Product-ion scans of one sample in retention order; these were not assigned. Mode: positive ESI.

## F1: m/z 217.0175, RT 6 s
masses: [217.0172, 155.0713, 173.0835, 175.9853, 111.0436, 98.9759, 157.0155, 55.0575, 199.0940, 115.9651, 133.9726, 83.0495, 158.0110, 129.0518, 127.0761, 101.0598, 199.1111, 69.0361, 56.9700, 83.0592, 73.0361, 57.9408]
heights: [100, 44, 36, 19, 17, 16, 11, 11, 9, 9, 6, 5, 4, 4, 4, 3, 3, 2, 2, 1, 1, 1]

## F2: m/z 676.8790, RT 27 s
masses: [480.9275, 676.8741, 578.8921, 316.9178, 300.9483, 496.9055, 136.9372, 398.9150, 234.9209, 218.9432, 218.9330, 332.8907, 202.9673]
heights: [100, 86, 82, 41, 30, 26, 24, 19, 19, 17, 13, 11, 3]

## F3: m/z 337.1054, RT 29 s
masses: [279.0932, 176.8762, 255.0621, 254.9173, 136.9409, 279.0309, 59.0679, 138.9367, 239.0844, 96.9280]
heights: [100, 53, 50, 24, 22, 19, 14, 13, 12, 6]

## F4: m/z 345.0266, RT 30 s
masses: [345.0272, 328.0823, 262.9802, 258.9463, 199.0214, 136.9401, 94.9302, 59.0643, 136.9798, 245.1199, 178.8707]
heights: [100, 53, 11, 6, 5, 4, 3, 3, 2, 1, 1]

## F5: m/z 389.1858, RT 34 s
masses: [195.0349, 116.9692, 105.0701, 106.0751, 371.0503, 292.2858, 134.9801, 107.0790, 127.0357]
heights: [100, 29, 17, 15, 13, 5, 5, 3, 3]

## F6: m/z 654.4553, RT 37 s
masses: [654.4487, 438.2092, 404.1910, 460.2574, 437.1922, 425.1447, 115.1122, 387.1820]
heights: [100, 15, 11, 9, 9, 9, 6, 5]

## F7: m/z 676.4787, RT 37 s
masses: [676.4700, 659.4327, 262.1824, 145.1269, 103.0755, 89.0622]
heights: [100, 14, 6, 6, 4, 3]

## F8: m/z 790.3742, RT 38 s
masses: [387.1810, 404.2073, 790.3724, 121.0626, 105.0701, 369.1760, 267.1215, 147.0724]
heights: [100, 35, 11, 4, 3, 3, 3, 3]

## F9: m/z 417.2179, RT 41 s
masses: [417.2186, 119.0859, 120.0898, 121.0911, 135.0786, 118.0761, 92.0583, 107.0864, 137.0851, 297.1270, 91.0551]
heights: [100, 92, 56, 15, 5, 3, 3, 3, 2, 2, 2]

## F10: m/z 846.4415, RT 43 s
masses: [415.2102, 432.2371, 846.4403, 119.0859, 281.1386, 135.0805]
heights: [100, 41, 15, 12, 8, 4]

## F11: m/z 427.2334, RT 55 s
masses: [427.2365, 59.0628, 410.3173, 195.0327, 410.2928, 232.9880, 410.2656, 133.0846, 115.1177, 102.0656, 101.0616]
heights: [100, 37, 5, 2, 2, 2, 2, 1, 1, 1, 1]

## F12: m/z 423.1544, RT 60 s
masses: [423.1585, 350.0997, 406.1618, 349.0912, 349.1004, 195.0359, 364.9315]
heights: [100, 32, 20, 6, 4, 3, 1]

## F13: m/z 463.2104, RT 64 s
masses: [463.2057, 59.0615, 422.1772, 342.0135, 281.0655, 223.0692, 195.0355, 418.2190, 446.2103, 430.0723, 254.9487, 358.9980, 298.9266]
heights: [100, 19, 19, 17, 16, 14, 12, 11, 10, 10, 8, 4, 4]

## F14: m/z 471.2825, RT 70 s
masses: [426.2285, 119.0851, 471.2865, 216.1395, 258.1446, 133.0643, 158.0867, 411.2030, 59.0612, 258.1574, 228.0981, 140.0705, 350.9164, 390.3474]
heights: [100, 42, 40, 6, 5, 4, 4, 4, 3, 2, 2, 2, 2, 2]

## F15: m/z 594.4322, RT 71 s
masses: [594.4356, 279.1594, 585.9102, 532.2738, 577.1301, 175.1443, 149.0231, 59.0501, 115.1092, 217.1853, 414.0726, 103.0731, 173.1487]
heights: [100, 20, 18, 11, 9, 6, 4, 4, 4, 4, 2, 2, 2]

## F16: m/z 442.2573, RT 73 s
masses: [397.2012, 263.1252, 442.2569, 425.3051, 119.0832, 135.0811, 133.0603, 207.1004, 291.1239, 425.2665, 83.0525, 107.0858]
heights: [100, 33, 27, 27, 9, 8, 4, 3, 3, 2, 2, 2]

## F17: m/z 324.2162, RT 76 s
masses: [324.2134, 279.0930, 279.1609, 149.0244, 289.2035, 289.1543, 231.1553, 205.0890, 115.0774, 201.0495, 307.1379, 307.1750, 171.0351, 294.2184, 113.0632, 101.0598, 87.0457, 115.0945, 122.9780, 97.0665, 307.2159, 173.1169, 163.1463, 160.0336]
heights: [100, 78, 63, 57, 19, 17, 16, 15, 14, 10, 10, 10, 8, 8, 6, 6, 6, 5, 3, 3, 3, 2, 2, 2]

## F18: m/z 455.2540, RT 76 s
masses: [455.2561, 59.0621, 334.9428, 159.1377, 149.0220]
heights: [100, 96, 7, 3, 2]

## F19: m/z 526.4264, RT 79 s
masses: [385.2732, 327.2018, 526.4199, 508.2949, 509.4095, 91.0562, 133.0856, 354.2881, 491.3662, 327.2252]
heights: [100, 8, 7, 6, 6, 3, 3, 2, 2, 2]

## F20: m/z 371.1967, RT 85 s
masses: [371.1983, 159.0202, 215.0829, 195.0372, 329.0069, 116.9693, 59.0636, 232.9786, 268.9470, 83.0511, 195.0282, 266.9905, 353.0437, 268.2697, 95.0506, 147.1220, 114.9516, 57.0730, 354.2500, 147.1109, 310.9803, 311.0003, 211.0524, 211.0406, 165.0324]
heights: [100, 24, 12, 9, 5, 3, 3, 2, 2, 2, 2, 2, 2, 2, 1, 1, 1, 1, 1, 1, 1, 1, 1, 1, 1]

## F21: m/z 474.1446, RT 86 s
masses: [433.1180, 474.1468, 417.0891, 439.3143, 451.1285, 439.3302, 271.0822, 439.3528, 377.0583, 436.4442, 59.0635, 333.0758, 196.0415]
heights: [100, 36, 32, 19, 11, 7, 4, 4, 4, 3, 3, 3, 2]

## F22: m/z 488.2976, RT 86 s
masses: [471.2686, 119.0850, 471.3315, 415.2130, 488.2945, 133.0655, 135.0794, 281.1436, 100.1123, 391.3461, 265.1592, 415.1859, 391.3321, 233.1918, 426.0152, 107.0841]
heights: [100, 55, 35, 33, 32, 21, 18, 14, 14, 12, 10, 8, 8, 6, 4, 2]

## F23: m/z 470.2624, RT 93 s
masses: [470.2688, 59.0621, 416.3560, 434.3648, 87.0468, 453.3186, 417.3251, 328.2508, 398.3428, 350.1721, 232.9838, 203.1262, 117.0927, 81.0706]
heights: [100, 49, 37, 19, 13, 12, 10, 8, 7, 7, 5, 5, 4, 3]

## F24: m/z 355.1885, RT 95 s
masses: [159.1114, 338.3357, 144.0899, 221.1206, 117.0883, 59.0627, 277.9335, 250.9680, 59.0516]
heights: [100, 67, 43, 40, 29, 21, 15, 14, 14]

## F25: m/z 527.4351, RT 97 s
masses: [527.4326, 416.0364, 59.0627, 328.2005, 327.2011, 133.0876, 134.0881, 215.1240, 86.0585]
heights: [100, 19, 17, 16, 13, 6, 5, 5, 4]

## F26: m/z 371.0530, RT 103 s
masses: [371.0552, 195.0372, 268.2613, 329.0150, 116.9675, 59.0635, 310.9929, 226.9032, 354.2224, 353.0414, 134.0932, 227.1191, 204.1417, 158.1060, 311.0541, 310.9652, 268.9581, 172.9949]
heights: [100, 63, 44, 42, 32, 29, 24, 9, 8, 8, 7, 7, 6, 6, 5, 4, 2, 2]

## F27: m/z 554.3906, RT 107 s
masses: [496.3408, 554.3905, 184.0714, 478.3334, 519.2579, 355.0720, 104.1083]
heights: [100, 14, 13, 10, 4, 3, 3]

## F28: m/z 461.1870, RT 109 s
masses: [433.1537, 461.1854, 341.1285, 281.1826, 401.1485, 359.1432, 244.9942, 377.0894, 119.0897, 401.1953, 299.1886, 364.3456, 341.1988, 321.0327, 416.2237, 364.3098, 59.0628, 354.9891, 296.9112, 296.9671, 294.9761, 282.1562, 380.9686, 195.0385, 419.2191, 416.2051, 405.1110, 89.0587]
heights: [100, 92, 26, 18, 14, 13, 12, 12, 11, 11, 11, 11, 10, 10, 10, 8, 7, 6, 5, 5, 5, 5, 5, 4, 3, 3, 3, 3]

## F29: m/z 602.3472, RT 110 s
masses: [602.3474, 557.2949, 119.0867, 421.2087, 423.2155, 195.0372, 539.2855, 544.3372, 503.2374, 271.1367, 437.1890, 133.0705, 187.0463, 289.1525, 111.0395, 419.1959, 403.1987, 401.1891, 100.1123, 277.1707, 199.1147]
heights: [100, 34, 17, 11, 4, 4, 3, 3, 2, 2, 2, 2, 1, 1, 1, 1, 1, 1, 1, 1, 1]

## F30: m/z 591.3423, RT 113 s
masses: [591.3392, 427.0073, 533.3618, 531.1857, 59.0620, 324.9045, 533.3331]
heights: [100, 8, 7, 7, 6, 3, 2]

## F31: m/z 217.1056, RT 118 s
masses: [217.1087, 173.0813, 155.0749, 83.0520, 175.9860, 111.0447, 98.9752, 115.9682, 130.9027, 127.0763, 155.0644, 128.0694, 157.0202, 126.9678, 158.0147, 155.0839, 57.9367, 55.0621, 74.9335]
heights: [100, 36, 23, 22, 20, 19, 16, 9, 8, 8, 8, 6, 5, 5, 3, 3, 3, 3, 2]

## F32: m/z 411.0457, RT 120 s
masses: [217.0180, 411.0424, 195.0372, 149.0234, 394.2347, 150.0241, 351.0558]
heights: [100, 20, 15, 7, 6, 5, 3]

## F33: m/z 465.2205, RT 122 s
masses: [235.1501, 331.1503, 331.1350, 220.1283, 433.1481, 195.0389, 465.2270, 197.0711, 429.3322, 377.0927, 237.1605, 236.1618, 409.1245, 405.3224, 119.0859, 281.1021, 409.1116, 387.1901, 319.9200, 135.0842, 237.1698, 147.0346]
heights: [100, 81, 44, 40, 37, 33, 27, 25, 25, 23, 23, 18, 18, 18, 16, 15, 12, 12, 11, 10, 5, 4]

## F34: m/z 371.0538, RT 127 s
masses: [195.0348, 268.2608, 329.0134, 310.9981, 59.0615, 116.9672, 328.9432, 353.0346, 59.0761, 116.9633, 355.0781, 330.0115, 268.9464]
heights: [100, 78, 48, 44, 43, 41, 21, 14, 9, 8, 7, 7, 6]

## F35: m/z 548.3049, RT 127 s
masses: [531.2776, 489.2432, 487.2772, 119.0859, 184.0730, 104.1064, 407.3083, 505.2790, 263.1255, 530.3594, 411.1841, 333.2863, 492.2711, 503.2608, 530.3349, 489.2249, 313.1214, 133.0636, 468.3842, 507.0486, 506.4831, 447.1942, 546.5333, 135.0817, 86.1033, 95.0852, 492.2596, 433.1954]
heights: [100, 71, 56, 45, 42, 33, 30, 24, 23, 21, 20, 18, 18, 16, 15, 13, 13, 12, 12, 10, 10, 9, 8, 8, 5, 5, 5, 4]

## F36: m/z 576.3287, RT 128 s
masses: [576.3242, 531.2678, 263.1338, 119.0850, 496.4408, 496.4161, 462.9920, 411.1727, 413.2860, 133.0670, 479.3937]
heights: [100, 61, 33, 26, 20, 19, 11, 11, 8, 8, 6]

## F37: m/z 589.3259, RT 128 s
masses: [589.3236, 59.0612, 496.2444, 562.0864, 504.0316, 527.1267, 504.0499, 450.8840, 369.2019, 201.0379]
heights: [100, 12, 8, 8, 6, 2, 2, 2, 2, 1]

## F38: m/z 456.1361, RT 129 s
masses: [456.1363, 399.0781, 415.1076, 433.1220, 443.1167, 299.0261, 369.0717, 417.0883, 369.0512, 359.0515]
heights: [100, 82, 28, 27, 16, 13, 7, 6, 3, 2]

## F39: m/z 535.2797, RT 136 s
masses: [434.1545, 535.2745, 433.1512, 490.2157, 378.0950, 322.0300, 245.0035, 453.1948, 494.1860, 377.0904, 415.1405, 295.1988, 377.0742, 279.2284, 195.0311]
heights: [100, 48, 40, 17, 16, 10, 10, 7, 5, 4, 3, 3, 3, 3, 2]

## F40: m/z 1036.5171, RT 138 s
masses: [531.2717, 548.3011, 397.1994, 1036.5228, 411.1845, 548.3365]
heights: [100, 26, 8, 5, 3, 2]

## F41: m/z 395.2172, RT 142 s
masses: [313.1658, 378.3314, 395.2210, 195.1228, 354.1884, 196.1248, 274.9344, 185.0064, 195.0360, 133.0844, 173.0096, 156.9799, 372.2021, 158.9928, 89.0597, 201.0424, 377.2119, 209.0836, 199.0333, 122.9701, 170.9941, 378.2457, 187.0281, 98.9619, 195.0666, 274.9508, 169.0547, 241.0754]
heights: [100, 73, 57, 46, 42, 35, 24, 16, 15, 15, 13, 12, 10, 10, 9, 9, 9, 8, 7, 7, 7, 7, 6, 6, 5, 5, 5, 5]

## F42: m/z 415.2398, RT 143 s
masses: [295.1941, 355.2158, 313.2046, 355.2585, 303.0779, 373.2214, 119.0863, 296.2011, 234.8999, 355.1507]
heights: [100, 29, 23, 5, 4, 4, 4, 2, 2, 2]

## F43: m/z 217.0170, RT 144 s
masses: [217.0166, 155.0688, 173.0799, 175.9862, 111.0469, 83.0507, 98.9753, 55.0561, 115.9651, 157.0168, 127.0750, 199.1017, 133.9771, 158.0147, 129.0703, 101.0621, 116.9744, 59.0581, 157.9712, 87.0477]
heights: [100, 23, 22, 13, 10, 10, 9, 8, 6, 6, 5, 5, 4, 3, 3, 3, 2, 2, 2, 1]

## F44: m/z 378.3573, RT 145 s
masses: [378.3541, 279.0961, 257.9724, 256.9665, 98.9741, 185.0758, 276.9297, 255.2269, 343.2446, 275.9801, 361.3240, 361.2262, 361.3013, 273.1714, 343.2202, 255.9816, 318.0154, 151.0933, 201.0467, 195.0368, 343.2084, 297.0140, 274.0030, 232.9213, 229.1009, 145.1276, 324.2282, 316.1671]
heights: [100, 52, 50, 35, 16, 15, 13, 11, 11, 10, 9, 8, 8, 8, 8, 8, 7, 7, 7, 7, 7, 6, 6, 5, 5, 4, 4, 4]

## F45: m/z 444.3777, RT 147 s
masses: [444.3817, 59.0631, 399.2483, 427.3149, 391.3578, 165.0914, 427.2806, 228.2016, 172.9437, 89.0603, 427.3292, 322.2112, 277.2267, 250.1724]
heights: [100, 75, 43, 42, 32, 13, 11, 9, 8, 7, 6, 5, 5, 2]

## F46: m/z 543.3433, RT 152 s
masses: [543.3424, 506.3664, 463.2213, 192.9601, 104.1064, 341.3220, 217.0105, 437.2093, 395.1703, 162.9478, 133.0864, 321.2099]
heights: [100, 22, 8, 8, 7, 7, 7, 6, 4, 2, 2, 2]

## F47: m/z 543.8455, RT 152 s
masses: [543.8406, 506.3377, 472.3950, 329.2093, 104.1047, 490.4289, 507.3706, 506.3570, 514.3133, 506.3840, 346.9615, 342.3161, 328.1971, 327.1854, 330.2105, 134.0863]
heights: [100, 18, 12, 11, 11, 9, 5, 5, 4, 4, 3, 3, 3, 3, 2, 2]

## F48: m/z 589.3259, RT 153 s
masses: [306.2515, 572.3464, 529.1919, 59.0651, 554.3852, 321.2086, 305.2415, 317.2673, 395.0679]
heights: [100, 71, 68, 58, 56, 42, 41, 21, 12]

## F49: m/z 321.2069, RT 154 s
masses: [321.2101, 200.9744, 110.9783, 119.0151, 209.0812, 98.9822, 59.0642, 195.0322]
heights: [100, 3, 3, 2, 2, 2, 1, 1]

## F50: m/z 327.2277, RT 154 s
masses: [327.2281, 215.0242, 118.0946, 228.0888, 233.0477, 233.0347, 175.1324]
heights: [100, 23, 9, 7, 6, 2, 1]

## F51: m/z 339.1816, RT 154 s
masses: [321.2115, 256.9709, 98.9763, 158.9947, 185.0108, 279.0322, 219.0067, 131.0018, 195.0273, 170.9967, 219.0562]
heights: [100, 52, 50, 43, 27, 27, 18, 14, 11, 11, 6]

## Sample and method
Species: Homo sapiens
Study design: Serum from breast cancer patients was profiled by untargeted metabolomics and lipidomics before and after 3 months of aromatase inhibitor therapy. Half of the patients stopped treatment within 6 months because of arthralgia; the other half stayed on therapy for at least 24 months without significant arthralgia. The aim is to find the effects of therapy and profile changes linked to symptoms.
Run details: treatment: before aromatase inhibitor therapy; time: baseline; clinical group: no significant arthralgia, stayed on therapy; method: positive mode; material: serum
Title: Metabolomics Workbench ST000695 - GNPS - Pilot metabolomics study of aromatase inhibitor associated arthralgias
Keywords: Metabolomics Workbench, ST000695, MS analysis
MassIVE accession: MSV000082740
